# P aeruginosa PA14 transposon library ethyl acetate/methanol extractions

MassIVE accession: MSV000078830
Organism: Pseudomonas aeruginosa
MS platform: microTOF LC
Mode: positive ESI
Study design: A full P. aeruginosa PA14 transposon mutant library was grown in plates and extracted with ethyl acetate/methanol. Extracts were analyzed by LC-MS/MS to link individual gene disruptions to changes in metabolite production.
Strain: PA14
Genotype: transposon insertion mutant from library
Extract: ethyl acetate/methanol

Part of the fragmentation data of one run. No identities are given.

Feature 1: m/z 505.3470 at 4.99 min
(95.089,5)
(97.073,10)
(107.085,6)
(111.079,8)
(115.078,6)
(135.117,20)
(152.069,7)
(153.127,100)
(155.141,9)
(171.138,69)
(172.143,15)
(179.137,10)
(181.164,8)
(281.078,7)
(299.151,10)
(346.234,6)
(464.405,5)

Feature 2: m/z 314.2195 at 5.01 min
(130.068,7)
(132.042,7)
(133.046,6)
(144.078,5)
(146.059,28)
(147.070,6)
(158.059,9)
(159.068,83)
(160.073,13)
(162.057,18)
(171.062,10)
(172.075,56)
(173.084,8)
(174.055,35)
(175.063,100)
(176.071,16)
(183.073,13)
(184.074,29)
(186.085,15)
(188.071,67)
(189.079,27)
(198.091,41)
(199.092,8)
(200.076,10)
(201.082,6)
(202.088,16)
(209.075,6)
(210.090,6)
(214.093,8)
(216.094,6)
(240.139,7)
(296.206,9)
(298.206,6)
(305.045,6)
(305.123,6)
(312.231,37)

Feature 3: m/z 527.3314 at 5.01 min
(113.063,12)
(120.025,12)
(167.006,8)
(169.047,6)
(185.008,8)
(188.057,5)
(196.167,7)
(211.127,30)
(242.188,8)
(274.271,6)
(314.264,6)
(339.214,6)
(357.189,47)
(358.190,6)
(381.261,100)
(382.267,21)
(399.249,8)
(409.193,6)
(525.302,6)

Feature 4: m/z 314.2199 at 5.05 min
(130.065,7)
(132.045,4)
(144.046,6)
(146.061,32)
(147.068,11)
(158.063,4)
(159.068,72)
(160.069,9)
(161.073,5)
(162.057,19)
(168.087,5)
(172.076,57)
(173.078,14)
(174.054,20)
(175.063,100)
(176.071,16)
(183.071,9)
(184.073,20)
(185.077,8)
(186.081,18)
(187.062,5)
(188.071,68)
(189.076,12)
(198.092,37)
(200.078,5)
(202.084,5)
(210.090,4)
(214.119,9)
(227.092,3)
(228.102,4)
(240.131,4)
(254.153,6)
(272.195,6)
(286.220,3)
(298.213,4)
(312.230,71)

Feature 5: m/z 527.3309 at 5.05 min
(71.052,8)
(137.127,11)
(187.059,15)
(211.133,58)
(212.144,9)
(263.052,7)
(271.124,11)
(300.229,14)
(304.200,7)
(329.142,7)
(329.957,6)
(352.250,14)
(353.315,9)
(357.190,100)
(358.063,6)
(358.190,8)
(381.265,71)
(381.893,5)
(382.268,21)
(383.351,9)
(423.279,8)

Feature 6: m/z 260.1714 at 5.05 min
(93.062,4)
(94.066,7)
(103.055,7)
(144.081,5)
(146.062,17)
(147.069,15)
(175.064,100)
(176.074,12)
(186.061,12)
(188.072,18)
(189.074,7)
(214.081,5)
(216.926,10)

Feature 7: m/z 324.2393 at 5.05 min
(107.086,12)
(132.079,11)
(157.013,11)
(159.066,45)
(171.066,11)
(171.142,10)
(172.076,100)
(173.084,22)
(182.062,11)
(183.065,13)
(184.078,97)
(185.089,28)
(186.094,23)
(187.094,8)
(190.029,12)
(191.041,15)
(198.093,66)
(199.103,20)
(200.098,13)
(201.107,8)
(210.081,14)
(240.198,9)
(254.216,14)
(286.285,17)

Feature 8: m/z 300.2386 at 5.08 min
(159.069,30)
(160.074,5)
(168.081,6)
(172.077,35)
(173.080,6)
(175.064,3)
(184.074,39)
(185.083,28)
(186.091,12)
(198.092,5)
(199.099,2)
(298.216,100)

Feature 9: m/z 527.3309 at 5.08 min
(85.029,13)
(169.045,35)
(171.141,9)
(187.059,19)
(211.131,95)
(229.146,11)
(231.060,11)
(232.079,12)
(242.178,11)
(245.039,11)
(253.150,11)
(256.161,11)
(260.165,9)
(287.191,12)
(292.945,12)
(300.233,11)
(302.102,14)
(305.131,8)
(313.112,11)
(324.148,9)
(357.188,89)
(358.195,43)
(381.261,100)
(382.266,29)
(382.727,9)
(383.276,9)
(393.247,17)
(434.255,13)
(437.248,15)
(441.229,10)
(465.010,17)
(525.272,9)

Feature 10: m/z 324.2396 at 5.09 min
(81.080,12)
(123.117,18)
(125.134,10)
(159.070,52)
(160.078,17)
(161.080,10)
(162.052,18)
(166.068,10)
(168.078,15)
(172.073,100)
(173.080,25)
(176.071,12)
(176.977,11)
(183.070,13)
(184.077,44)
(185.084,36)
(186.090,29)
(190.029,15)
(195.119,7)
(198.091,90)
(199.098,49)
(200.105,16)
(210.105,13)
(214.128,29)
(225.112,14)
(226.127,12)
(227.057,20)
(228.134,13)
(240.139,29)
(253.109,14)
(254.165,12)
(255.162,10)
(270.190,11)

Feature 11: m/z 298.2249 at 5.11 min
(145.054,2)
(158.060,4)
(159.069,64)
(160.072,6)
(168.081,11)
(169.083,3)
(170.061,3)
(172.075,62)
(173.081,10)
(184.077,100)
(185.083,47)
(186.090,22)
(187.089,2)
(198.092,7)
(199.098,5)
(200.108,4)

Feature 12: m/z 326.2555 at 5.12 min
(103.055,4)
(111.120,3)
(120.046,5)
(146.049,4)
(150.040,3)
(158.053,3)
(159.068,19)
(160.075,18)
(168.079,2)
(171.075,3)
(172.075,48)
(173.082,17)
(174.081,2)
(175.066,4)
(179.035,3)
(180.059,5)
(182.098,4)
(183.075,4)
(184.078,32)
(185.078,12)
(186.082,5)
(188.077,4)
(190.026,3)
(198.093,44)
(199.096,22)
(202.084,3)
(213.057,3)
(225.111,4)
(239.132,3)
(254.155,4)
(257.100,3)
(324.233,100)

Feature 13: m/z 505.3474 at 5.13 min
(93.072,3)
(95.085,6)
(97.063,4)
(101.066,2)
(107.086,9)
(109.107,3)
(111.117,6)
(113.097,2)
(135.116,30)
(136.122,2)
(153.129,100)
(154.130,12)
(171.140,35)
(172.144,9)
(189.147,5)
(303.189,3)
(345.180,3)
(385.075,3)

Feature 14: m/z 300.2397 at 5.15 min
(159.069,55)
(160.072,12)
(168.085,2)
(172.076,61)
(173.083,5)
(174.090,4)
(184.075,45)
(185.083,20)
(186.089,10)
(187.096,3)
(198.092,8)
(200.107,3)
(214.122,2)
(298.218,100)

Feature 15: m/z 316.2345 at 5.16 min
(115.057,3)
(131.077,3)
(142.982,3)
(143.074,7)
(144.040,3)
(146.061,13)
(147.068,9)
(157.005,3)
(158.063,7)
(159.068,51)
(160.071,3)
(161.066,3)
(162.059,22)
(163.052,3)
(172.076,25)
(174.058,5)
(175.064,58)
(184.072,6)
(185.076,3)
(186.093,22)
(187.070,6)
(188.071,16)
(189.080,5)
(198.121,4)
(200.109,5)
(209.085,3)
(214.091,3)
(215.124,4)
(227.081,3)
(231.090,3)
(244.136,3)
(263.114,3)
(273.712,4)
(296.194,3)
(298.218,6)
(314.214,100)

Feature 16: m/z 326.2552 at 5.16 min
(132.042,5)
(145.055,5)
(156.088,3)
(157.085,4)
(159.070,32)
(160.074,26)
(161.072,5)
(162.052,7)
(168.079,5)
(170.093,3)
(172.075,72)
(173.082,27)
(174.106,4)
(182.092,9)
(183.067,15)
(184.077,34)
(185.084,10)
(186.093,14)
(187.089,6)
(190.038,8)
(197.078,3)
(198.092,35)
(199.102,13)
(200.103,6)
(201.116,3)
(212.109,7)
(213.103,4)
(215.118,4)
(239.133,3)
(239.932,6)
(243.161,3)
(266.162,3)
(308.865,5)
(324.233,100)

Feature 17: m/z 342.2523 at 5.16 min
(130.065,20)
(133.077,12)
(153.132,32)
(158.061,39)
(159.069,91)
(160.079,32)
(172.078,100)
(173.073,17)
(175.057,36)
(176.071,28)
(183.066,17)
(184.074,16)
(185.028,30)
(186.079,14)
(196.078,19)
(197.078,13)
(198.083,47)
(199.097,24)
(200.098,25)
(209.140,15)
(211.102,22)
(216.101,18)
(224.109,14)
(228.148,18)
(230.103,20)
(238.124,16)
(242.120,12)
(244.126,31)
(266.156,20)
(283.295,17)
(296.194,39)
(315.079,20)
(322.212,14)
(324.235,39)
(325.238,16)
(340.228,25)

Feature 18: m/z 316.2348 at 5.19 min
(112.968,4)
(144.043,11)
(146.061,33)
(148.040,4)
(148.972,4)
(158.066,7)
(159.069,100)
(160.069,20)
(161.054,7)
(162.055,41)
(163.055,4)
(170.099,4)
(172.078,43)
(173.081,17)
(174.055,18)
(175.063,43)
(176.067,14)
(182.092,5)
(185.047,4)
(186.088,40)
(188.074,13)
(189.085,4)
(192.064,4)
(197.080,7)
(199.078,4)
(209.084,4)
(214.117,21)
(225.045,5)
(242.138,4)
(244.135,4)
(245.102,10)
(249.090,4)
(268.204,4)
(286.209,4)
(298.214,17)
(314.211,92)

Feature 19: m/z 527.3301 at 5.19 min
(71.052,5)
(149.050,6)
(161.013,7)
(177.011,7)
(183.100,6)
(185.089,5)
(187.054,16)
(211.131,56)
(212.132,10)
(229.127,6)
(247.202,4)
(270.197,6)
(271.197,6)
(327.115,6)
(340.271,4)
(350.254,8)
(357.187,95)
(358.189,14)
(359.185,6)
(381.259,100)
(382.259,12)
(385.199,5)
(411.221,5)
(413.134,4)
(497.301,5)

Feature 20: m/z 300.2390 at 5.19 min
(146.062,9)
(155.070,9)
(159.071,74)
(160.076,17)
(166.068,7)
(172.076,100)
(173.079,20)
(175.074,7)
(184.076,46)
(185.085,27)
(186.089,19)
(187.097,9)
(187.795,6)
(189.064,9)
(200.060,6)
(201.080,7)
(215.127,7)
(258.144,8)
(267.025,7)
(285.024,10)
(298.214,91)

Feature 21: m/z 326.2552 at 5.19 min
(130.065,3)
(140.093,3)
(143.088,4)
(156.072,5)
(159.068,35)
(160.077,10)
(168.079,3)
(169.080,3)
(170.089,5)
(171.066,3)
(172.076,65)
(173.083,12)
(176.985,3)
(183.071,8)
(184.078,28)
(185.084,6)
(186.091,10)
(191.076,4)
(195.115,3)
(196.071,2)
(198.090,45)
(199.100,22)
(200.105,3)
(208.118,3)
(210.090,9)
(211.093,5)
(212.109,6)
(213.112,3)
(214.128,3)
(224.252,3)
(240.139,5)
(255.967,3)
(296.198,2)
(324.232,100)
(324.354,4)

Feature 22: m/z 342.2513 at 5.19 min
(130.058,11)
(132.042,15)
(154.127,13)
(158.064,32)
(159.067,57)
(160.076,17)
(162.060,19)
(172.076,85)
(173.085,17)
(174.052,26)
(175.061,14)
(176.070,25)
(183.065,13)
(184.080,47)
(186.087,33)
(187.088,15)
(196.077,13)
(197.087,14)
(198.089,15)
(199.094,27)
(200.099,30)
(201.105,19)
(210.086,12)
(230.122,14)
(231.128,12)
(233.129,14)
(255.152,14)
(256.130,33)
(260.175,13)
(272.153,11)
(280.160,11)
(284.218,16)
(313.225,15)
(323.208,16)
(324.233,16)
(340.229,100)

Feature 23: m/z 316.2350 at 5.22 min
(106.066,5)
(116.050,4)
(120.046,5)
(130.079,5)
(144.050,4)
(146.063,7)
(158.060,14)
(159.068,100)
(160.070,15)
(161.071,5)
(162.055,24)
(168.070,5)
(172.077,9)
(173.079,11)
(174.055,10)
(175.064,66)
(176.073,18)
(178.072,4)
(186.093,27)
(187.096,4)
(188.072,35)
(189.078,6)
(192.064,5)
(200.107,11)
(202.084,10)
(214.118,8)
(215.117,4)
(227.108,5)
(231.128,5)
(242.157,5)
(256.130,5)
(270.179,5)
(290.973,4)
(294.080,4)
(298.215,6)
(314.213,99)

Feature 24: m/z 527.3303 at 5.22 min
(85.029,9)
(153.124,11)
(161.136,8)
(169.046,10)
(185.002,8)
(187.053,10)
(207.015,7)
(211.017,5)
(211.129,85)
(212.127,16)
(226.117,8)
(227.191,7)
(242.167,7)
(254.144,8)
(260.175,7)
(287.191,6)
(294.178,11)
(317.128,11)
(326.101,6)
(331.150,11)
(357.188,100)
(358.199,11)
(360.190,11)
(381.255,94)
(382.263,22)
(385.199,6)
(411.205,6)
(423.313,8)
(425.269,8)
(437.234,9)
(451.245,6)
(492.253,7)
(509.282,8)
(524.307,6)

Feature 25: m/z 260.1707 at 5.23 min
(146.059,34)
(147.068,26)
(162.060,15)
(170.100,20)
(172.076,11)
(175.062,100)
(176.066,20)
(186.056,30)
(187.053,15)
(188.073,39)
(189.072,11)
(212.108,13)
(251.095,16)
(258.133,28)

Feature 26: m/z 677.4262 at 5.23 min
(81.068,9)
(83.089,9)
(85.029,18)
(95.084,16)
(105.071,9)
(109.026,8)
(111.039,12)
(111.119,9)
(121.092,10)
(125.098,14)
(129.056,11)
(135.118,23)
(137.129,17)
(138.131,10)
(139.074,8)
(147.061,9)
(151.141,10)
(153.127,100)
(161.133,64)
(163.150,29)
(171.066,11)
(171.141,78)
(179.143,49)
(181.157,65)
(189.151,17)
(196.077,8)
(197.149,16)
(199.169,30)
(200.171,9)
(213.079,10)
(239.091,13)
(240.095,13)
(241.087,9)
(257.107,17)
(273.922,9)
(275.110,13)

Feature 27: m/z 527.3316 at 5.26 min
(85.029,12)
(161.080,6)
(163.108,5)
(173.014,8)
(187.066,6)
(193.125,5)
(198.090,6)
(211.129,92)
(212.131,10)
(243.270,7)
(245.027,7)
(245.102,6)
(246.031,5)
(281.078,7)
(283.133,4)
(289.160,6)
(301.792,6)
(314.103,5)
(339.166,7)
(357.189,82)
(358.200,14)
(359.185,14)
(372.140,6)
(373.149,5)
(381.261,100)
(382.271,6)
(385.175,5)
(391.164,5)
(395.183,6)
(401.225,5)
(411.196,17)
(421.192,6)
(423.208,7)
(464.117,8)
(524.789,7)
(525.315,5)

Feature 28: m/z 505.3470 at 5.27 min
(94.072,3)
(95.086,4)
(97.066,3)
(107.085,9)
(109.102,2)
(111.116,6)
(135.117,21)
(136.125,3)
(153.128,100)
(154.127,14)
(171.138,27)
(172.143,3)
(289.941,3)
(306.895,3)
(307.253,2)

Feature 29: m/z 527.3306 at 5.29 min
(85.029,5)
(111.046,4)
(116.986,4)
(153.132,8)
(159.003,4)
(169.043,8)
(187.060,18)
(203.100,5)
(207.007,4)
(209.084,4)
(210.090,4)
(211.130,100)
(212.132,10)
(226.127,4)
(244.175,4)
(245.027,10)
(245.112,4)
(263.105,6)
(272.132,4)
(305.126,4)
(317.136,4)
(337.221,4)
(348.134,3)
(357.190,73)
(358.188,17)
(381.260,97)
(382.117,4)
(382.268,18)
(383.264,3)
(401.200,4)
(411.206,3)
(415.232,7)
(423.262,3)
(425.204,4)
(438.462,4)
(439.236,3)

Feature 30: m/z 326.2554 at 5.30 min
(128.052,2)
(130.054,3)
(146.027,3)
(154.069,4)
(159.069,31)
(160.074,15)
(161.072,3)
(167.072,2)
(170.061,7)
(172.077,100)
(173.082,27)
(180.085,3)
(182.097,7)
(183.069,6)
(184.076,34)
(185.083,7)
(186.089,19)
(196.077,4)
(197.078,2)
(198.094,25)
(198.908,2)
(199.101,5)
(200.108,5)
(201.107,2)
(202.084,3)
(210.094,6)
(212.104,4)
(214.118,6)
(224.108,3)
(225.113,5)
(226.113,3)
(253.150,2)
(256.175,2)
(296.215,3)
(308.192,3)
(324.234,93)

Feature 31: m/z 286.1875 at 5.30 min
(118.064,6)
(129.071,5)
(132.035,7)
(133.051,6)
(146.059,13)
(147.069,8)
(148.091,6)
(151.065,7)
(157.053,6)
(159.064,4)
(161.048,4)
(171.100,6)
(172.077,4)
(173.081,7)
(174.057,21)
(175.063,34)
(176.068,10)
(177.066,6)
(180.077,5)
(186.055,100)
(187.058,9)
(188.068,29)
(189.075,11)
(198.087,4)
(200.070,11)
(201.100,5)
(202.091,12)
(214.092,4)
(216.105,5)
(234.132,6)
(247.152,6)
(284.283,5)

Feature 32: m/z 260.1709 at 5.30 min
(146.070,20)
(147.072,19)
(175.064,100)
(176.068,52)
(186.061,17)
(189.073,10)
(200.105,19)
(242.178,15)
(258.152,23)

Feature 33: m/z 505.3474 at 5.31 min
(93.071,3)
(95.085,3)
(97.065,4)
(107.086,3)
(109.102,3)
(111.116,5)
(135.118,24)
(136.118,2)
(153.129,100)
(154.131,9)
(155.133,2)
(171.139,54)
(172.140,6)
(189.155,4)

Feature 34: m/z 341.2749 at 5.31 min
(116.044,14)
(130.065,19)
(146.070,21)
(158.061,16)
(159.066,100)
(160.994,11)
(161.056,18)
(162.045,16)
(171.066,18)
(171.141,9)
(172.076,46)
(173.081,33)
(174.097,10)
(175.066,17)
(186.090,29)
(188.075,10)
(196.104,14)
(198.088,32)
(200.115,29)
(202.084,12)
(212.105,8)
(216.119,18)
(227.110,17)
(235.147,10)
(240.237,27)
(241.088,10)
(242.128,14)
(244.126,12)
(252.137,15)
(312.231,10)
(324.233,29)

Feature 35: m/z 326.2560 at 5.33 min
(105.038,6)
(130.087,5)
(136.995,4)
(145.055,5)
(147.034,4)
(159.070,53)
(160.077,11)
(161.080,4)
(168.078,6)
(169.080,5)
(170.064,8)
(172.075,100)
(173.017,6)
(173.081,16)
(175.062,10)
(177.048,5)
(184.076,30)
(185.083,18)
(186.093,25)
(190.032,12)
(196.078,5)
(198.091,67)
(199.097,5)
(206.778,6)
(211.099,5)
(214.122,7)
(224.100,7)
(256.167,7)
(282.224,4)
(306.216,7)
(310.222,6)
(324.237,50)

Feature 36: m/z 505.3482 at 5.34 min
(69.073,4)
(84.091,4)
(95.087,6)
(97.066,7)
(99.083,4)
(101.059,2)
(102.016,2)
(107.089,11)
(109.107,3)
(111.121,4)
(125.103,4)
(135.120,41)
(136.116,6)
(153.128,100)
(154.135,5)
(171.139,53)
(172.149,5)
(182.161,3)
(189.152,3)
(199.160,3)
(281.122,3)
(284.068,3)
(468.992,3)

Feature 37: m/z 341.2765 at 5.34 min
(130.065,11)
(146.062,14)
(153.132,12)
(158.053,13)
(159.068,100)
(160.071,22)
(162.057,11)
(172.077,45)
(173.080,19)
(174.056,11)
(175.065,51)
(176.080,15)
(184.083,12)
(186.095,47)
(187.874,10)
(198.100,12)
(199.106,10)
(200.107,20)
(211.099,9)
(212.109,9)
(215.025,10)
(225.103,17)
(226.118,11)
(228.143,19)
(235.001,14)
(240.139,10)
(240.235,11)
(254.156,13)
(294.179,12)
(298.227,10)
(324.231,38)
(325.240,31)

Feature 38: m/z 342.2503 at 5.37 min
(132.079,19)
(141.068,13)
(145.047,22)
(153.129,15)
(158.056,17)
(159.069,86)
(160.079,35)
(162.057,16)
(172.075,100)
(173.073,34)
(174.057,35)
(175.062,41)
(184.070,32)
(186.096,40)
(188.067,14)
(189.082,15)
(198.097,13)
(200.114,27)
(202.085,18)
(214.082,14)
(217.104,13)
(238.129,15)
(240.139,17)
(240.248,13)
(244.136,27)
(254.176,17)
(258.144,17)
(286.178,22)
(296.205,17)
(296.293,13)
(324.235,48)
(325.232,23)
(339.250,15)
(340.223,13)

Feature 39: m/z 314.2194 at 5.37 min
(95.083,9)
(105.058,15)
(120.046,18)
(134.057,13)
(147.066,20)
(158.061,9)
(159.072,32)
(168.087,10)
(170.093,14)
(171.103,13)
(172.079,20)
(174.056,28)
(175.065,100)
(176.080,11)
(182.063,12)
(183.109,18)
(184.076,20)
(186.064,48)
(188.072,44)
(189.082,21)
(196.078,8)
(199.070,23)
(200.083,13)
(201.080,18)
(202.094,17)
(212.072,25)
(226.088,14)
(227.087,14)
(240.169,12)
(268.215,9)
(284.154,10)
(296.359,10)
(297.204,11)
(312.213,19)

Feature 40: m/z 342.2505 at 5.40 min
(144.051,28)
(146.054,57)
(147.073,31)
(158.061,73)
(159.066,100)
(161.072,33)
(172.077,82)
(173.081,24)
(174.055,33)
(175.066,72)
(176.074,42)
(177.071,25)
(186.089,77)
(188.068,25)
(210.099,23)
(212.104,28)
(228.144,27)
(240.243,26)
(244.120,31)
(251.126,26)
(254.145,22)
(257.171,30)
(284.175,23)
(314.230,30)
(324.235,25)
(325.245,42)
(340.236,48)
